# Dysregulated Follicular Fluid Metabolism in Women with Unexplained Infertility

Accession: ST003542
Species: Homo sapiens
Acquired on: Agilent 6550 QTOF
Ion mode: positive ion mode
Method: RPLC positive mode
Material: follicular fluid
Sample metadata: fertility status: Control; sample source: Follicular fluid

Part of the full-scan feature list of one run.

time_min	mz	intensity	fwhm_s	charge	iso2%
6.18	449.2342	5.7e3	50	-	-
6.18	265.1934	5.5e3	23	-	-
6.18	142.1579	5.3e3	16	-	-
6.18	620.2953	4.6e3	23	-	-
6.18	461.3444	4.1e3	27	-	-
6.18	172.1687	3.9e3	16	-	-
6.18	209.1212	3.6e3	46	-	-
6.18	299.1380	3.1e3	80	-	-
6.18	473.1063	2.9e3	55	-	-
6.18	427.2466	2.7e3	23	-	-
6.18	785.4661	2.5e3	16	-	-
6.18	585.2666	2.4e3	16	-	-
6.23	443.2847	1.2e4	16	-	-
6.23	415.1500	7.0e3	63	1	-
6.23	271.0768	6.8e3	34	-	-
6.23	444.2929	6.8e3	30	-	-
6.23	465.2631	6.5e3	13	-	-
6.23	699.4017	6.4e3	16	-	-
6.23	427.2843	5.9e3	16	-	-
6.23	360.2712	5.5e3	23	-	-
6.23	150.1270	5.4e3	30	-	-
6.23	683.4230	5.0e3	23	1	-
6.23	296.2104	4.8e3	34	-	-
6.23	449.2666	4.5e3	13	-	-
6.23	474.2428	4.2e3	33	-	-
6.23	436.2484	3.8e3	26	-	-
6.23	270.1941	2.4e3	23	-	-
6.23	259.1671	2.3e3	23	-	-
6.23	745.3676	2.1e3	13	-	-
6.23	371.1889	2.0e3	30	-	-
6.23	186.1841	1.8e3	13	-	-
6.23	241.1565	1.7e3	13	-	-
6.29	504.3342	1.5e4	13	-	-
6.29	455.2769	1.2e4	23	1	-
6.29	325.2251	1.2e4	16	-	-
6.29	390.2718	8.6e3	23	1	-
6.29	384.2716	7.7e3	45	-	-
6.29	411.2462	7.3e3	26	-	-
6.29	362.2659	6.3e3	33	1	-
6.29	355.2204	6.1e3	30	-	-
6.29	564.3060	5.1e3	26	1	-
6.29	473.2185	4.6e3	30	-	-
6.29	193.1573	4.5e3	93	-	-
6.29	301.2126	4.0e3	35	-	-
6.29	369.1812	3.5e3	23	-	-
6.29	490.2039	3.3e3	33	-	-
6.29	211.1671	3.3e3	46	-	-
6.29	350.2033	2.7e3	13	-	-
6.29	267.1940	2.4e3	68	-	-
6.29	394.2323	2.4e3	20	-	-
6.29	225.1606	2.2e3	16	-	-
6.29	182.1538	2.2e3	13	-	-
6.29	137.0591	2.0e3	29	-	-
6.29	285.1831	1.9e3	33	-	-
6.29	281.1713	1.9e3	32	-	-
6.29	525.2144	1.9e3	36	-	-
6.29	158.9724	1.7e3	32	-	-
6.29	245.0773	1.7e3	77	-	-
6.29	261.1833	1.6e3	19	-	-
6.29	515.2516	1.6e3	13	-	-
6.34	471.3047	1.5e4	26	1	-
6.34	622.3109	1.2e4	26	1	-
6.34	291.1939	1.1e4	36	-	-
6.34	474.3231	6.8e3	16	-	-
6.34	479.2795	6.3e3	16	-	-
6.34	350.1708	5.8e3	29	-	-
6.34	184.1681	5.7e3	16	-	-
6.34	490.3195	3.6e3	16	-	-
6.34	205.1572	3.4e3	55	-	-
6.34	283.1847	3.4e3	46	-	-
6.34	458.2986	3.1e3	16	-	-
6.34	372.2614	2.7e3	26	-	-
6.34	352.1683	2.4e3	19	-	-
6.34	220.1737	2.3e3	32	-	-
6.34	307.1866	2.1e3	82	-	-
6.34	181.0984	1.5e3	20	-	-
6.40	414.2261	8.3e3	29	-	-
6.40	442.3326	5.5e3	16	-	-
6.40	314.1737	1.9e3	16	-	-
6.45	330.2613	1.5e4	29	-	-
6.45	463.2987	1.1e4	32	1	-
6.45	428.2786	8.9e3	17	-	-
6.45	308.1943	8.8e3	29	-	-
6.45	434.7771	6.5e3	17	-	-
6.45	487.3057	6.1e3	13	-	-
6.45	309.2018	5.3e3	42	-	-
6.45	277.1787	5.0e3	46	-	-
6.45	149.0955	4.8e3	38	-	-
6.45	489.2432	4.5e3	26	-	-
6.45	484.2886	3.5e3	23	-	-
6.45	488.3390	3.4e3	17	-	-
6.45	104.0610	3.0e3	44	-	-
6.45	488.3023	2.8e3	26	-	-
6.45	148.1120	2.8e3	43	-	-
6.45	233.1526	2.2e3	22	-	-
6.45	177.1625	2.1e3	42	-	-
6.45	195.1726	2.0e3	33	-	-
6.45	363.2128	1.9e3	35	-	-
6.45	118.0666	1.9e3	23	-	-
6.45	767.5001	1.7e3	13	-	-
